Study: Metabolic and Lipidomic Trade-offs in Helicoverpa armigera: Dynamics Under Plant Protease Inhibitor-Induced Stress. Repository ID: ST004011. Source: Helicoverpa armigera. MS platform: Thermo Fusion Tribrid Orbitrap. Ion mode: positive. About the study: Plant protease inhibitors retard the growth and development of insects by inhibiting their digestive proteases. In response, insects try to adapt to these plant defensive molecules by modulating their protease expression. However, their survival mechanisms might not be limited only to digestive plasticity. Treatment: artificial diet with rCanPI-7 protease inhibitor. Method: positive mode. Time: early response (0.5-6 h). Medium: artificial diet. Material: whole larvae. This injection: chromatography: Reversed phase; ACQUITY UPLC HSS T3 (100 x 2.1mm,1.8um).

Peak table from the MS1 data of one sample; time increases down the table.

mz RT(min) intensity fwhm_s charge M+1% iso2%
634.541 11.57 1.8e8 10 1 43 10
772.586 11.57 6.0e7 12 1 50 12
617.514 11.57 5.2e6 12 1 36 -
337.273 11.57 1.6e6 10 - - -
578.514 11.57 1.4e6 15 - - -
770.570 11.60 8.1e6 19 1 45 -
639.496 11.60 7.2e6 10 1 46 11
766.536 11.60 5.5e6 19 1 47 10
752.603 11.60 2.0e6 14 1 45 -
599.504 11.60 1.4e6 8 - - -
962.817 11.63 2.0e8 14 1 67 23
517.436 11.63 3.1e6 15 1 26 -
490.426 11.65 1.3e9 12 1 34 6
473.399 11.65 5.4e8 12 1 34 6
279.232 11.65 4.3e6 15 1 25 -
518.457 11.65 3.1e6 15 1 36 -
207.102 11.65 2.5e6 12 1 20 -
491.407 11.65 2.3e6 14 - - -
568.567 11.68 1.4e8 10 1 38 8
495.381 11.68 2.0e6 10 1 39 -
511.355 11.68 1.7e6 10 - - -
490.393 11.68 1.7e6 12 - - -
516.441 11.68 1.3e6 10 - - -
490.399 11.71 2.9e6 12 - - -
782.569 11.77 1.2e7 14 1 43 -
594.582 11.77 1.0e7 12 1 44 11
798.601 11.77 2.7e6 22 1 51 12
537.536 11.77 2.5e6 7 1 35 -
760.586 11.80 3.3e8 17 1 46 13
734.570 11.80 1.0e7 14 1 47 13
749.618 11.80 2.8e6 14 1 36 -
732.555 11.80 2.1e6 14 - - -
1152.872 11.83 5.8e7 9 1 82 34
663.454 11.86 1.5e8 14 1 47 11
680.481 11.86 1.2e8 14 1 46 11
773.617 11.86 9.9e6 22 1 47 -
753.589 11.86 4.8e6 16 1 43 9
582.546 11.86 2.6e6 12 1 32 -
685.436 11.86 2.4e6 14 1 50 -
762.618 11.86 2.0e6 19 - - -
707.491 11.86 1.9e6 7 1 37 -
564.535 11.86 1.6e6 14 1 43 -
731.606 11.89 2.1e8 17 1 45 12
546.525 11.89 5.2e6 16 1 44 9
728.559 11.94 6.6e7 15 1 45 -
743.606 11.94 3.6e6 17 1 43 16
761.618 11.94 3.1e6 19 - - -
750.541 11.94 2.1e6 17 1 54 -
731.569 11.94 1.4e6 12 - - -
786.656 12.00 2.1e6 22 1 46 -
786.601 12.03 8.7e8 22 1 49 13
610.540 12.03 6.3e7 12 1 42 10
812.616 12.03 3.4e7 22 1 48 18
787.560 12.03 2.8e6 22 - - -
575.503 12.03 2.3e6 12 1 37 -
650.535 12.03 2.3e6 12 1 40 -
313.273 12.03 1.9e6 12 - - -
752.557 12.03 1.8e6 18 1 34 -
563.503 12.03 1.6e6 17 1 51 -
730.575 12.06 3.4e7 15 1 40 11
337.273 12.06 2.3e6 15 1 29 -
676.550 12.06 1.4e6 12 1 43 -
746.569 12.08 3.3e7 15 1 44 12
786.567 12.08 4.8e6 24 1 48 -
615.496 12.08 3.2e6 22 1 38 -
339.289 12.08 1.9e6 12 - - -
636.556 12.11 1.7e8 13 1 43 10
641.511 12.11 7.6e6 20 1 46 10
601.519 12.11 4.1e6 12 1 42 9
619.529 12.11 3.5e6 10 1 49 -
584.561 12.11 2.9e6 12 1 28 -
600.519 12.11 1.3e6 15 - - -
768.551 12.11 1.3e6 19 - - -
754.574 12.14 8.3e6 15 1 44 -
780.651 12.14 2.8e6 14 1 54 -
566.550 12.17 2.3e7 12 1 38 -
590.550 12.17 4.3e6 17 1 40 9
763.633 12.17 1.3e6 19 1 60 15
548.540 12.19 8.5e6 12 1 38 7
808.582 12.22 1.5e7 32 1 45 13
734.626 12.22 7.6e6 15 1 24 7
588.532 12.22 1.7e6 15 1 47 -
742.574 12.25 3.9e6 15 1 59 -
774.601 12.31 2.7e7 17 1 49 12
775.632 12.31 1.8e7 19 1 48 -
624.556 12.31 3.4e6 14 1 46 -
748.584 12.31 1.6e6 12 1 47 17
796.582 12.31 1.3e6 15 - - -
745.621 12.36 2.2e7 19 1 46 -
744.590 12.36 2.0e6 12 1 40 -
788.632 12.39 2.0e6 16 - - -
652.550 12.42 1.9e7 11 1 41 10
591.495 12.42 4.7e6 9 1 39 6
610.576 12.42 4.2e6 14 1 36 -
293.247 12.42 4.2e6 14 1 21 -
565.566 12.42 3.1e6 14 1 39 6
592.529 12.42 2.6e6 16 1 33 9
1160.002 12.42 2.6e6 7 - - -
604.566 12.42 2.0e6 12 1 35 11
657.506 12.42 1.4e6 7 1 36 -
757.621 12.45 1.8e7 23 1 46 -
586.540 12.45 4.8e6 11 1 42 8
1186.017 12.45 4.2e6 11 1 83 34
678.566 12.45 3.6e6 11 1 46 11
574.555 12.45 3.1e6 12 1 45 11
580.566 12.45 2.7e6 12 1 47 7
551.503 12.45 2.5e6 11 1 43 -
592.566 12.45 1.9e6 14 1 40 -
688.608 12.45 1.5e6 18 1 43 -
596.597 12.48 7.5e7 12 1 41 10
612.556 12.48 3.2e7 11 1 43 9
617.511 12.48 7.3e6 14 1 42 8
577.518 12.48 1.8e6 14 1 46 -
313.273 12.48 1.5e6 11 1 21 -
595.529 12.48 1.4e6 11 1 35 7
732.589 12.51 6.2e6 14 1 40 10
339.289 12.51 2.9e6 12 1 22 -
638.571 12.54 7.9e7 14 1 44 10
756.590 12.54 4.4e7 14 1 46 -
800.615 12.54 1.7e7 21 1 47 12
643.526 12.54 9.2e6 16 1 42 -
928.759 12.54 5.8e6 20 1 62 -
782.666 12.54 3.2e6 11 1 56 15
770.605 12.54 3.1e6 20 1 52 -
778.572 12.54 2.5e6 16 1 41 -
603.534 12.54 2.3e6 14 1 40 10
621.545 12.54 1.5e6 14 1 47 13
622.613 12.57 9.4e6 14 1 47 10
777.648 12.57 4.0e6 16 1 55 14
664.587 12.60 3.9e6 12 1 44 11
789.643 12.60 2.5e6 11 1 79 -
758.605 12.63 2.7e7 13 1 48 9
612.592 12.63 3.4e6 13 1 37 10
628.550 12.63 3.4e6 14 1 38 9
747.637 12.63 3.2e6 16 1 53 14
780.588 12.63 1.6e6 14 1 65 -
618.581 12.66 3.1e6 11 1 43 10
935.730 12.66 2.9e6 43 - - -
624.592 12.66 1.6e6 11 1 41 8
788.616 12.72 2.7e8 18 1 48 12
762.600 12.72 1.6e7 18 1 45 13
594.582 12.72 6.0e6 12 1 40 -
576.571 12.72 1.6e6 12 1 45 6
810.598 12.75 1.2e7 16 1 47 -
772.621 12.75 8.9e6 20 1 46 11
801.647 12.75 6.6e6 16 1 52 -
878.585 12.81 1.4e6 18 1 48 20
759.637 12.84 4.2e7 20 1 49 -
781.620 12.84 3.4e6 13 1 48 18
771.637 12.84 1.4e6 20 1 37 8
594.545 12.84 1.3e6 25 - - -
840.647 12.87 4.7e6 20 1 56 15
696.592 12.87 4.3e6 11 1 54 13
654.567 12.87 2.0e6 15 1 37 11
836.614 12.87 2.0e6 28 1 47 12
619.527 12.93 6.7e6 15 1 43 10
638.608 12.93 1.7e6 13 1 48 -
614.572 12.96 1.3e7 11 1 41 9
579.534 12.96 6.6e6 11 1 44 8
814.632 12.99 3.7e7 20 1 52 14
932.790 12.99 1.4e7 17 1 61 -
640.587 12.99 1.3e7 11 1 44 10
930.775 12.99 9.4e6 35 1 61 -
904.760 12.99 7.0e6 15 1 61 -
937.746 12.99 5.7e6 30 1 60 -
645.543 12.99 2.7e6 13 1 42 11
909.715 12.99 2.1e6 23 1 67 -
913.768 13.02 3.6e6 13 - - -
760.621 13.02 2.7e6 13 1 41 6
784.621 13.02 1.3e6 15 1 56 -
666.603 13.08 4.1e6 15 1 52 12
936.734 13.08 1.8e6 43 - - -
624.629 13.12 2.5e7 16 1 45 10
761.649 13.12 5.7e6 38 1 47 14
656.582 13.12 4.3e6 19 1 41 10
640.624 13.12 1.4e6 17 1 49 10
910.749 13.24 1.1e7 16 1 64 21
803.663 13.24 5.7e6 19 1 51 -
915.704 13.24 3.3e6 14 1 58 -
647.459 13.28 2.5e8 10 1 45 11
802.632 13.28 6.3e6 17 1 53 12
773.653 13.28 5.7e6 16 1 46 10
939.760 13.28 4.0e6 14 1 58 17
698.608 13.28 3.1e6 12 1 45 12
913.745 13.28 2.9e6 12 1 66 19
884.733 13.28 2.5e6 16 1 73 -
798.637 13.28 1.8e6 38 - - -
682.598 13.28 1.7e6 12 1 50 -
906.775 13.31 7.6e6 16 1 60 -
934.806 13.31 6.6e6 16 1 58 22
785.653 13.31 5.5e6 16 1 48 -
908.791 13.31 5.3e6 14 1 60 17
911.730 13.31 3.9e6 32 1 59 -
814.670 13.35 2.8e7 11 1 61 19
607.566 13.38 2.9e6 11 1 48 11
872.734 13.38 1.8e6 14 1 59 -
805.678 13.38 1.4e6 17 1 43 14
642.603 13.41 7.2e6 11 1 41 10
647.556 13.41 3.3e6 13 1 51 10
834.718 13.41 1.6e6 15 1 54 -
